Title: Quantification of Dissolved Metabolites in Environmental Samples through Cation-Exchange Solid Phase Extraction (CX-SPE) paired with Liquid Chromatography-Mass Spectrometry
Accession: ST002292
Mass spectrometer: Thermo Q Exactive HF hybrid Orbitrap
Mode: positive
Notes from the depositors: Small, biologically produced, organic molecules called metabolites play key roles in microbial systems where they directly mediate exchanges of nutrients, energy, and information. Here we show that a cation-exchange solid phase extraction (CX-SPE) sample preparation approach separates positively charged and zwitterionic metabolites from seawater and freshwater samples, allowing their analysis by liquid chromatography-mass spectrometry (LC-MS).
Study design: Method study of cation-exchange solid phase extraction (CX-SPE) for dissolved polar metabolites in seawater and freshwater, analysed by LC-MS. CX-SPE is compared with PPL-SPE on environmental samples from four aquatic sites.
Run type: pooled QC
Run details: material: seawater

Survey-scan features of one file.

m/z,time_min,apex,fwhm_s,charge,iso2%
134.097,2.49,1.8e4,16,-,-
406.204,2.49,1.8e4,12,-,-
141.113,2.49,1.8e4,21,-,-
126.077,2.50,4.4e4,12,-,-
505.120,2.50,2.6e4,16,-,-
97.048,2.50,2.4e4,10,-,-
100.051,2.50,2.3e4,26,-,-
82.945,2.50,1.8e4,13,-,-
89.035,2.54,2.7e4,39,-,-
150.112,2.54,2.5e4,36,-,-
506.039,2.54,2.0e4,11,-,-
163.050,2.54,1.9e4,9,-,-
113.046,2.54,1.6e4,8,-,-
140.118,2.55,1.8e4,10,-,-
105.045,2.57,1.0e5,5,-,-
140.143,2.57,1.8e4,15,-,-
261.160,2.57,1.8e4,17,-,-
292.036,2.58,8.8e4,27,-,-
203.184,2.58,3.1e4,17,-,-
245.079,2.58,2.7e4,44,-,-
195.088,2.58,2.7e4,112,-,-
354.337,2.58,1.8e4,13,-,-
175.098,2.60,1.9e4,15,-,-
156.077,2.61,3.1e4,90,-,-
101.108,2.61,2.2e4,13,-,-
283.165,2.61,1.8e4,6,-,-
89.071,2.63,8.6e4,25,-,-
135.044,2.63,1.8e4,16,-,-
149.060,2.63,1.8e4,28,-,-
331.201,2.65,2.2e4,24,-,-
127.062,2.65,2.0e4,13,-,-
73.065,2.66,2.0e4,19,-,-
178.986,2.66,1.9e4,20,-,-
115.095,2.66,1.7e4,20,-,-
217.107,2.66,1.5e4,8,-,-
421.048,2.68,2.3e4,23,-,-
255.207,2.68,1.9e4,14,-,-
228.215,2.68,1.7e4,9,-,-
78.956,2.68,1.7e4,14,-,-
388.196,2.68,1.6e4,6,-,-
212.901,2.69,2.7e4,27,-,-
174.112,2.69,2.2e4,9,-,-
422.202,2.69,2.0e4,8,-,-
220.170,2.69,1.8e4,6,-,-
230.118,2.69,1.4e4,11,-,-
608.120,2.71,5.9e4,11,-,-
207.926,2.71,2.4e4,7,-,-
91.042,2.71,2.3e4,28,-,-
139.075,2.71,1.6e4,13,-,-
200.164,2.71,1.6e4,9,-,-
217.089,2.71,1.4e4,5,-,-
397.032,2.72,7.5e4,10,-,-
341.104,2.72,7.4e4,69,-,-
176.034,2.72,4.5e4,7,-,-
139.098,2.72,3.0e4,95,-,-
137.082,2.72,2.4e4,51,-,-
226.971,2.72,2.3e4,7,-,-
145.097,2.72,2.3e4,11,-,-
131.082,2.72,2.2e4,20,-,-
318.300,2.72,1.7e4,4,-,-
394.233,2.72,1.3e4,5,-,-
185.944,2.74,1.1e5,9,-,-
146.060,2.74,8.7e4,22,-,-
708.511,2.74,1.6e4,6,-,-
180.989,2.75,4.8e4,8,-,-
586.138,2.77,3.8e4,10,-,-
262.144,2.79,3.0e4,19,-,-
121.076,2.79,1.8e4,13,-,-
242.284,2.79,1.7e4,11,-,-
149.014,2.80,9.5e4,7,-,-
442.869,2.80,7.1e4,6,-,-
269.966,2.80,6.4e4,6,-,-
112.062,2.80,5.5e4,15,-,-
315.043,2.80,4.6e4,5,-,-
326.844,2.80,4.1e4,4,-,-
443.032,2.80,3.9e4,9,-,-
504.918,2.80,3.5e4,4,-,-
339.921,2.80,2.9e4,16,-,-
445.030,2.80,2.3e4,7,-,-
237.946,2.80,2.0e4,6,-,-
115.123,2.80,1.9e4,7,-,-
214.050,2.80,1.7e4,8,-,-
399.972,2.82,1.1e5,11,-,-
324.846,2.82,9.2e4,5,-,-
405.053,2.82,8.1e4,422,-,-
416.020,2.82,7.7e4,8,-,-
254.938,2.82,7.5e4,6,-,-
464.993,2.82,7.3e4,8,-,-
341.872,2.82,7.2e4,6,-,-
444.867,2.82,6.5e4,6,-,-
322.848,2.82,6.4e4,5,-,-
517.949,2.82,6.4e4,6,-,-
103.956,2.82,6.4e4,9,-,-
384.978,2.82,6.3e4,11,-,-
267.968,2.82,6.3e4,6,-,-
181.033,2.82,6.2e4,10,-,-
189.020,2.82,6.1e4,8,-,-
519.947,2.82,6.0e4,7,-,-
357.967,2.82,5.8e4,11,-,-
339.874,2.82,5.4e4,4,-,-
466.991,2.82,5.4e4,10,-,-
620.943,2.82,5.1e4,12,-,-
418.018,2.82,4.3e4,6,-,-
151.012,2.82,4.2e4,9,-,-
126.077,2.82,3.9e4,33,-,-
152.948,2.82,3.9e4,8,-,-
343.871,2.82,3.6e4,5,-,-
121.966,2.82,3.5e4,7,-,-
198.185,2.82,3.1e4,93,-,-
191.018,2.82,2.9e4,9,-,-
277.952,2.82,2.4e4,4,-,-
192.889,2.82,2.3e4,4,-,-
218.211,2.82,2.1e4,28,-,-
234.185,2.82,2.1e4,43,-,-
240.142,2.82,1.7e4,9,-,-
116.107,2.83,7.8e4,19,-,-
398.994,2.83,7.3e4,11,-,-
312.276,2.83,4.4e4,133,-,-
460.270,2.83,3.9e4,155,-,-
400.992,2.83,3.6e4,12,-,-
371.092,2.83,3.6e4,88,-,-
105.954,2.83,3.3e4,10,-,-
544.959,2.83,3.2e4,5,-,-
148.112,2.83,3.1e4,216,-,-
359.965,2.83,3.0e4,14,-,-
546.958,2.83,2.8e4,5,-,-
253.191,2.83,2.7e4,31,-,-
622.941,2.83,2.7e4,6,-,-
108.045,2.83,2.5e4,13,-,-
179.064,2.83,2.2e4,62,-,-
170.027,2.83,2.0e4,62,-,-
335.978,2.83,1.8e4,16,-,-
666.001,2.83,1.7e4,7,-,-
164.136,2.83,1.7e4,14,-,-
119.086,2.83,1.5e4,16,-,-
209.154,2.85,3.4e4,151,-,-
180.160,2.85,3.2e4,69,-,-
127.050,2.85,3.0e4,55,-,-
144.081,2.85,2.4e4,28,-,-
279.159,2.85,2.4e4,15,-,-
251.223,2.85,1.9e4,16,-,-
310.310,2.85,1.8e4,7,-,-
77.039,2.85,1.8e4,12,-,-
354.336,2.85,1.6e4,12,-,-
220.169,2.86,2.3e4,5,-,-
67.030,2.86,2.1e4,41,-,-
722.510,2.88,3.7e4,70,-,-
312.041,2.88,2.3e4,17,-,-
318.300,2.88,2.2e4,36,-,-
505.120,2.88,2.2e4,22,-,-
354.939,2.88,2.0e4,12,-,-
153.066,2.88,1.7e4,8,-,-
255.207,2.88,1.7e4,15,-,-
152.118,2.90,2.2e4,12,-,-
182.190,2.90,2.1e4,10,-,-
119.061,2.90,2.0e4,18,-,-
149.060,2.90,1.9e4,8,-,-
241.003,2.90,1.8e4,8,-,-
695.145,2.90,1.7e4,16,-,-
89.060,2.91,2.0e4,34,-,-
358.234,2.91,1.9e4,17,-,-
172.097,2.91,1.7e4,9,-,-
217.107,2.91,1.7e4,24,-,-
150.091,2.91,1.6e4,11,-,-
239.149,2.93,2.7e4,71,-,-
194.129,2.93,2.6e4,26,-,-
474.144,2.93,2.4e4,5,-,-
144.928,2.93,2.4e4,12,-,-
134.097,2.93,2.0e4,14,-,-
168.102,2.93,1.9e4,8,-,-
242.284,2.93,1.7e4,11,-,-
421.233,2.93,1.5e4,5,-,-
219.047,2.94,1.4e4,4,-,-
140.986,2.96,1.7e4,15,-,-
211.293,2.97,2.2e4,14,-,-
82.066,2.97,2.0e4,37,-,-
371.229,2.97,1.8e4,19,-,-
258.243,2.97,1.8e4,15,-,-
436.342,2.97,1.7e4,7,-,-
164.118,2.97,1.7e4,6,-,-
506.206,2.97,1.6e4,8,-,-
252.137,3.01,2.4e4,27,-,-
124.112,3.01,1.6e4,14,-,-
438.179,3.02,2.1e4,6,-,-
85.040,3.02,1.9e4,31,-,-
180.113,3.02,1.8e4,7,-,-
150.091,3.04,2.3e4,7,-,-
369.102,3.04,1.9e4,16,-,-
371.327,3.04,1.9e4,9,-,-
217.089,3.04,1.8e4,20,-,-
382.201,3.05,2.6e4,29,-,-
717.127,3.05,2.5e4,49,-,-
355.102,3.05,2.5e4,16,-,-
399.347,3.05,2.1e4,38,-,-
215.088,3.05,1.9e4,7,-,-
370.234,3.05,1.6e4,18,-,-
113.046,3.05,1.4e4,5,-,-
288.144,3.05,1.4e4,6,-,-
108.081,3.07,2.1e4,4,-,-
159.031,3.07,1.6e4,14,-,-
182.081,3.07,1.5e4,10,-,-
177.113,3.08,1.5e4,10,-,-
155.081,3.10,2.1e4,24,-,-
148.097,3.10,2.0e4,24,-,-
352.321,3.10,1.9e4,20,-,-
318.170,3.10,1.5e4,8,-,-
151.032,3.12,2.5e4,136,-,-
140.034,3.12,2.4e4,20,-,-
82.049,3.12,1.6e4,20,-,-
135.044,3.12,1.5e4,8,-,-
406.203,3.13,2.4e4,8,-,-
130.061,3.13,2.1e4,89,-,-
80.948,3.15,5.6e4,104,-,-
175.039,3.15,4.7e4,16,-,-
86.097,3.15,1.6e4,10,-,-
131.075,3.16,3.8e4,11,-,-
61.061,3.16,1.7e4,11,-,-
143.118,3.18,1.5e4,5,-,-
613.246,3.18,1.5e4,7,-,-
126.077,3.19,3.6e4,9,-,-
138.128,3.19,2.2e4,27,-,-
315.158,3.19,1.7e4,8,-,-
230.118,3.19,1.5e4,8,-,-
304.175,3.21,2.0e4,11,-,-
115.123,3.21,1.9e4,18,-,-
318.170,3.23,1.9e4,42,-,-
354.336,3.23,1.9e4,9,-,-
164.118,3.23,1.8e4,9,-,-
228.215,3.23,1.8e4,14,-,-
259.165,3.23,1.7e4,13,-,-
163.087,3.23,1.4e4,16,-,-
255.112,3.24,2.8e4,10,-,-
192.138,3.24,1.9e4,14,-,-
141.113,3.24,1.9e4,21,-,-
281.150,3.24,1.9e4,12,-,-
135.067,3.24,1.6e4,12,-,-
358.234,3.24,1.5e4,8,-,-
211.293,3.26,2.4e4,11,-,-
434.039,3.26,1.9e4,6,-,-
195.113,3.26,1.9e4,25,-,-
708.511,3.26,1.7e4,35,-,-
433.241,3.26,1.6e4,10,-,-
388.196,3.27,1.7e4,13,-,-
167.082,3.27,1.5e4,13,-,-
170.118,3.29,3.0e4,76,-,-
391.190,3.29,2.5e4,93,-,-
132.056,3.29,2.3e4,55,-,-
86.097,3.29,2.0e4,6,-,-
182.190,3.29,1.9e4,25,-,-
216.124,3.29,1.9e4,5,-,-
319.055,3.29,1.4e4,6,-,-
251.055,3.30,2.5e4,31,-,-
410.374,3.30,2.2e4,21,-,-
105.034,3.30,1.5e4,10,-,-
227.201,3.32,2.3e4,43,-,-
505.120,3.32,2.0e4,8,-,-
258.243,3.32,2.0e4,18,-,-
312.041,3.32,1.9e4,32,-,-
141.102,3.32,1.6e4,10,-,-
114.055,3.32,1.5e4,22,-,-
335.158,3.32,1.4e4,8,-,-
168.065,3.34,2.7e4,33,-,-
156.065,3.34,1.5e4,16,-,-
169.097,3.35,2.8e4,114,-,-
474.144,3.35,1.6e4,8,-,-
119.086,3.35,1.5e4,8,-,-
172.097,3.37,2.1e4,31,-,-
100.087,3.37,1.8e4,23,-,-
310.310,3.38,2.3e4,75,-,-
299.160,3.38,2.1e4,7,-,-
314.179,3.38,2.1e4,34,-,-
289.176,3.38,1.7e4,16,-,-
241.003,3.38,1.5e4,6,-,-
251.985,3.40,2.1e4,24,-,-
255.207,3.40,1.9e4,23,-,-
371.327,3.40,1.6e4,7,-,-
245.150,3.40,1.6e4,12,-,-
467.147,3.40,1.6e4,4,-,-
279.159,3.41,2.0e4,23,-,-
247.166,3.41,2.0e4,27,-,-
212.164,3.41,1.8e4,10,-,-
493.327,3.43,2.2e4,71,-,-
164.093,3.43,2.1e4,15,-,-
250.941,3.43,1.8e4,9,-,-
140.071,3.45,2.1e4,41,-,-
61.048,3.45,2.0e4,13,-,-
194.129,3.45,1.9e4,11,-,-
434.039,3.45,1.7e4,12,-,-
150.112,3.48,9.1e4,16,-,-
154.077,3.48,4.6e4,29,-,-
126.077,3.48,3.9e4,12,-,-
236.081,3.48,2.9e4,240,-,-
121.076,3.48,2.0e4,25,-,-
354.337,3.48,2.0e4,16,-,-
218.211,3.48,1.9e4,18,-,-
97.084,3.48,1.8e4,8,-,-
620.944,3.48,1.7e4,6,-,-
298.176,3.48,1.6e4,9,-,-
96.056,3.49,9.0e4,16,-,-
134.097,3.49,2.6e4,34,-,-
137.071,3.49,2.4e4,121,-,-
136.076,3.49,2.3e4,13,-,-
82.945,3.49,2.0e4,48,-,-
86.097,3.49,1.9e4,19,-,-
163.123,3.49,1.9e4,4,-,-
105.070,3.49,1.7e4,32,-,-
115.051,3.49,1.7e4,8,-,-
151.075,3.51,4.9e4,18,-,-
324.077,3.51,4.4e4,124,-,-
117.102,3.51,2.6e4,52,-,-
145.076,3.51,2.4e4,94,-,-
383.134,3.51,2.2e4,30,-,-
228.215,3.51,2.1e4,8,-,-
141.113,3.51,1.8e4,15,-,-
85.040,3.51,1.7e4,6,-,-
479.118,3.52,5.1e4,21,-,-
133.063,3.52,4.8e4,359,-,-
108.056,3.52,3.3e4,74,-,-
106.065,3.52,2.6e4,26,-,-
97.051,3.52,2.5e4,15,-,-
178.986,3.52,2.3e4,96,-,-
101.108,3.52,2.2e4,38,-,-
159.031,3.52,1.8e4,12,-,-
219.047,3.52,1.8e4,5,-,-
358.234,3.52,1.8e4,35,-,-
294.134,3.52,1.7e4,11,-,-
288.144,3.52,1.7e4,13,-,-
101.035,3.52,1.4e4,9,-,-
211.107,3.52,1.3e4,8,-,-
492.324,3.54,6.5e4,338,-,-
144.081,3.54,3.8e4,39,-,-
366.211,3.54,2.9e4,103,-,-
371.229,3.54,2.3e4,12,-,-
139.098,3.54,2.3e4,48,-,-
210.185,3.54,2.3e4,129,-,-
261.121,3.54,2.2e4,103,-,-
140.959,3.54,1.7e4,8,-,-
170.100,3.55,5.0e4,30,-,-
240.142,3.55,2.4e4,45,-,-
113.060,3.55,2.3e4,170,-,-
209.102,3.55,2.3e4,10,-,-
135.044,3.55,1.8e4,13,-,-
195.113,3.55,1.8e4,19,-,-
439.211,3.55,1.8e4,29,-,-
191.129,3.55,1.6e4,7,-,-
126.077,3.57,3.8e4,4,-,-
141.102,3.57,2.0e4,27,-,-
172.091,3.59,6.0e4,12,-,-
131.082,3.59,2.5e4,72,-,-
132.056,3.59,2.4e4,15,-,-
331.202,3.59,2.3e4,61,-,-
135.067,3.59,2.2e4,17,-,-
283.165,3.59,1.7e4,12,-,-
371.327,3.59,1.7e4,22,-,-
421.233,3.59,1.7e4,13,-,-
289.176,3.59,1.6e4,16,-,-
151.123,3.59,1.6e4,13,-,-
294.032,3.60,3.5e4,102,-,-
695.145,3.60,2.3e4,40,-,-
357.967,3.60,1.9e4,9,-,-
225.123,3.60,1.6e4,13,-,-
208.097,3.60,1.5e4,9,-,-
154.080,3.62,4.2e4,21,-,-
398.994,3.62,2.4e4,15,-,-
158.118,3.62,2.2e4,124,-,-
251.055,3.62,1.8e4,5,-,-
193.159,3.62,1.8e4,69,-,-
406.056,3.63,3.0e4,115,-,-
241.003,3.63,1.8e4,21,-,-
620.943,3.63,1.6e4,7,-,-
259.165,3.63,1.5e4,18,-,-
310.045,3.65,1.1e5,189,-,-
227.212,3.65,9.9e4,428,1,-
176.001,3.65,8.8e4,6,-,-
425.178,3.65,4.4e4,14,-,-
430.019,3.65,2.1e4,11,-,-
512.504,3.66,3.0e4,283,-,-
170.027,3.66,2.4e4,44,-,-
67.030,3.66,2.3e4,69,-,-
82.945,3.66,2.0e4,24,-,-
115.123,3.66,1.9e4,9,-,-
255.207,3.66,1.9e4,24,-,-
89.035,3.66,1.9e4,33,-,-
452.321,3.66,1.8e4,7,-,-
163.123,3.66,1.6e4,5,-,-
105.034,3.66,1.3e4,8,-,-
108.045,3.68,2.0e4,29,-,-
410.374,3.68,1.8e4,9,-,-
234.185,3.68,1.8e4,27,-,-
119.086,3.68,1.7e4,17,-,-
140.986,3.68,1.6e4,11,-,-
273.976,3.70,3.8e4,5,-,-
77.039,3.70,1.4e4,10,-,-
68.050,3.71,2.8e4,272,-,-
78.956,3.71,1.9e4,29,-,-
101.079,3.71,1.6e4,7,-,-
253.113,3.73,4.8e4,26,-,-
216.066,3.73,1.4e4,8,-,-
173.100,3.74,3.6e4,7,-,-
506.039,3.74,2.8e4,205,-,-
